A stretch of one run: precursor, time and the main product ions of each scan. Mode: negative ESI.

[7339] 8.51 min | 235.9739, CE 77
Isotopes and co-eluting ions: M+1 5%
59.014 100; 134.123 12; 184.796 11

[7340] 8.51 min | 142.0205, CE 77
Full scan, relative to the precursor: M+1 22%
40.919 16; 55.027 18; 59.014 100; 60.017 82; 101.102 15

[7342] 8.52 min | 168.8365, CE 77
40.033 34; 73.977 37; 87.881 35; 95.112 50; 168.837 100

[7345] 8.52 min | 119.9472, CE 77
45.994 7; 61.988 100; 98.017 7

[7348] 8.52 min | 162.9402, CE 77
46.862 14; 60.705 13; 61.988 100; 72.275 14; 75.461 13; 76.851 15; 85.031 13; 94.208 15; 104.606 16; 156.195 14

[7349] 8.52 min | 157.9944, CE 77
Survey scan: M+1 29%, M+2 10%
40.260 84; 47.712 100; 50.546 76; 57.700 100; 57.976 90; 59.259 76; 60.018 94; 74.424 74; 91.849 86

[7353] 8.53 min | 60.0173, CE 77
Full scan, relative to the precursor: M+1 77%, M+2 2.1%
60.017 100

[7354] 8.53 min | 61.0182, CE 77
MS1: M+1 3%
61.018 100

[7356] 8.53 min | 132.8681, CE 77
84.336 3; 109.983 3; 132.868 100

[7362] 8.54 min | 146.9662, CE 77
45.993 4; 61.988 100

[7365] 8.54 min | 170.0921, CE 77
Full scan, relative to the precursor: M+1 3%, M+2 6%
93.121 33; 128.151 29; 153.066 100; 170.092 60

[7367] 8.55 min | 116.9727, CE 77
59.014 12; 73.030 100; 99.926 13

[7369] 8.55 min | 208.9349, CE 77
49.681 93; 84.720 100; 174.970 89; 193.984 100

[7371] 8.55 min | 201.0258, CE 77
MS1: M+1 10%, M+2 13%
59.014 100; 143.108 1; 157.036 6; 159.016 1; 201.026 8

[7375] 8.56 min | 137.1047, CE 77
93.035 6; 93.045 6; 128.036 6; 137.105 100

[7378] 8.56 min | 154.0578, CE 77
46.852 17; 47.920 18; 48.000 100; 67.088 17; 85.317 21; 89.526 17; 127.182 21

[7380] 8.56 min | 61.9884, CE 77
45.994 7; 61.989 100

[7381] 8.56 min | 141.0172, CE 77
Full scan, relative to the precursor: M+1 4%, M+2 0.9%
59.014 100

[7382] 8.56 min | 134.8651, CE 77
60.979 2; 99.926 3; 134.866 100

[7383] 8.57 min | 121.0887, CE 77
51.878 6; 60.463 7; 73.725 7; 91.448 7; 102.938 6; 121.089 100

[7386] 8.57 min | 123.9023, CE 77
45.665 6; 53.566 7; 77.054 7; 91.210 7; 116.442 7; 123.902 100

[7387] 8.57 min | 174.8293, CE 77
45.935 18; 59.014 25; 91.913 16; 119.078 18; 174.829 100

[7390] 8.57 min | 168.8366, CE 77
41.703 10; 44.163 11; 50.351 14; 60.555 12; 71.280 12; 133.476 11; 168.837 100

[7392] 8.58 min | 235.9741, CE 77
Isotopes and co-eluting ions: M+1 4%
53.426 11; 59.014 100; 72.180 13; 89.400 10; 100.034 11; 107.041 12; 123.721 13; 223.472 11

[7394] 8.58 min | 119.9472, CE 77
47.698 7; 47.771 7; 56.904 8; 61.988 100; 79.341 8; 83.460 8; 86.417 7

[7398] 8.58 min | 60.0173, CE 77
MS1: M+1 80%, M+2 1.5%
60.017 100

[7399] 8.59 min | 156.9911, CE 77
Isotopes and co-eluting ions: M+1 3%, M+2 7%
41.533 2; 49.605 1; 54.747 1; 59.014 100; 61.821 1; 68.598 2; 69.721 1; 108.545 2

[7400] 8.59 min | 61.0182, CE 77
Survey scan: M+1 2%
61.018 100

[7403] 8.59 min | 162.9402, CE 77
40.369 18; 42.459 17; 61.989 100; 64.478 17; 73.277 15; 90.160 15; 95.316 16; 99.367 17; 109.478 17; 119.187 19

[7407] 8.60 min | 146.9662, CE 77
45.994 3; 61.988 100

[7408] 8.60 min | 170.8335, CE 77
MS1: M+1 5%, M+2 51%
78.951 7; 119.835 8; 170.834 100

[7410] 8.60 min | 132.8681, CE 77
41.094 3; 42.725 3; 77.057 3; 132.868 100

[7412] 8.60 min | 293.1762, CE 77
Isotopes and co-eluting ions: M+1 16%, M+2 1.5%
71.015 10; 71.090 10; 128.130 10; 220.147 54; 221.155 100; 236.107 49; 247.833 9

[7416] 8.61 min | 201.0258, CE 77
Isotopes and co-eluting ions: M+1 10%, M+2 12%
50.141 1; 59.014 100; 157.036 6; 176.264 1; 201.026 9

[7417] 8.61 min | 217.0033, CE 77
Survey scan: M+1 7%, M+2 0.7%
50.533 2; 59.014 100; 83.792 2; 174.993 32; 217.003 6

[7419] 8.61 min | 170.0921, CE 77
72.009 61; 73.056 24; 134.865 42; 153.066 100

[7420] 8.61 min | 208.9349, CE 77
53.655 100; 96.786 86; 127.454 99

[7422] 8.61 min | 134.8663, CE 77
92.026 3; 99.926 6; 134.866 100

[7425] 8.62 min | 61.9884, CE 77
45.994 7; 61.988 100

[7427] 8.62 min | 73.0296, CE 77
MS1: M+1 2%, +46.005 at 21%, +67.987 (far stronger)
44.000 6; 73.030 100

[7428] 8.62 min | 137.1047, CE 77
76.724 6; 115.419 6; 137.105 100

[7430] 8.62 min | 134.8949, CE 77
44.513 5; 46.307 7; 68.541 6; 70.120 7; 80.675 5; 99.926 19; 115.401 6; 134.895 100

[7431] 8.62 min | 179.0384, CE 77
45.539 95; 53.145 100; 123.876 99

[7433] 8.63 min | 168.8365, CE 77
75.484 6; 105.020 7; 146.438 6; 168.837 100

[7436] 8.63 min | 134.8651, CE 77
45.059 3; 99.926 6; 134.866 100

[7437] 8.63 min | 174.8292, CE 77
42.584 23; 57.231 23; 94.743 28; 105.153 27; 174.829 100

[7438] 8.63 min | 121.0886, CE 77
42.517 8; 42.574 8; 56.869 8; 57.211 9; 83.794 8; 121.089 100

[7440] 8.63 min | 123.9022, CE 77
46.257 7; 55.980 8; 68.019 7; 123.902 100

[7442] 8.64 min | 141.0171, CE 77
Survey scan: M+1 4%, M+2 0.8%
59.014 100; 141.017 1

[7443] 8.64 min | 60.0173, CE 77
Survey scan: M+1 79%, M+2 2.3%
60.017 100

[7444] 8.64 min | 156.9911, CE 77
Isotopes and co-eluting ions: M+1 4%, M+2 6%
44.895 2; 45.117 2; 59.014 100; 73.518 2; 77.212 2; 84.421 2; 95.043 2; 102.482 2; 106.425 2

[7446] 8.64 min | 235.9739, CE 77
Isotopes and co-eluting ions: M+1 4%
53.821 12; 59.014 100; 70.386 11; 97.164 11; 106.183 11

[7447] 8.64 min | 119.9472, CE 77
41.897 7; 42.241 7; 54.145 7; 54.377 9; 61.989 100; 80.551 7; 88.357 7

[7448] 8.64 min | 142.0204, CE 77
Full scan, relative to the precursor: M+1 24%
59.014 100; 60.017 97; 91.052 19; 103.855 19; 121.038 25

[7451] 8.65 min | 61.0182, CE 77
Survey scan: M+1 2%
61.018 100

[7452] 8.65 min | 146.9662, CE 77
45.994 5; 61.988 100

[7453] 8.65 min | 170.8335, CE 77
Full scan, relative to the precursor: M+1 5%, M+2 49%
43.581 4; 141.214 4; 170.834 100

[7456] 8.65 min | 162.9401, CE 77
43.347 21; 43.683 23; 46.697 22; 48.550 23; 53.520 22; 57.941 24; 61.439 23; 61.989 100; 65.701 21

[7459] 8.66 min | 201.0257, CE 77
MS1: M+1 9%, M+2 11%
52.019 1; 59.014 100; 157.036 7; 159.014 2; 201.026 9

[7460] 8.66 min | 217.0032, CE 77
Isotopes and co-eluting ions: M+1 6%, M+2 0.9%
59.014 100; 132.982 4; 174.993 27; 217.004 7

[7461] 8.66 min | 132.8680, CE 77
89.920 3; 132.868 100

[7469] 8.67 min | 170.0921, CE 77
72.009 50; 132.007 35; 153.066 100; 170.093 44

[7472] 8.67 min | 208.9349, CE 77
57.757 86; 70.443 100; 89.159 92; 103.706 88

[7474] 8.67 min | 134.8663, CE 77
99.926 10; 134.866 100

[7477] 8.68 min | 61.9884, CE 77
45.994 6; 61.989 100

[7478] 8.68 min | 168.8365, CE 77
57.326 9; 92.598 8; 144.948 8; 168.837 100

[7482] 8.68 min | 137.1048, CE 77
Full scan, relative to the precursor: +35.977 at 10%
66.074 5; 98.917 7; 99.926 9; 137.105 100

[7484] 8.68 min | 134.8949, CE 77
54.973 3; 99.926 13; 134.895 100

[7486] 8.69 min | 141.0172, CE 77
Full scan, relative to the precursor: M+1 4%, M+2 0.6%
59.014 100

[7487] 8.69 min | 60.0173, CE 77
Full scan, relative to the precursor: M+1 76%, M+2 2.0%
60.017 100

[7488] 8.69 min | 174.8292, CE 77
47.028 15; 73.872 13; 95.333 14; 136.096 14; 174.829 100

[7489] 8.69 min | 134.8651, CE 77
99.926 13; 100.062 2; 134.866 100

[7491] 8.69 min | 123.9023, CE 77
41.399 6; 44.229 6; 55.408 6; 78.442 7; 123.902 100

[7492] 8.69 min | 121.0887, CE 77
79.947 11; 93.941 8; 121.089 100

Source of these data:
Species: Escherichia coli
Mass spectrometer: Thermo Orbitrap Exploris 240
Material: bacterial cell pellet
Strain: clinical isolate
Time: 4 h
Dose: 4x MIC
Data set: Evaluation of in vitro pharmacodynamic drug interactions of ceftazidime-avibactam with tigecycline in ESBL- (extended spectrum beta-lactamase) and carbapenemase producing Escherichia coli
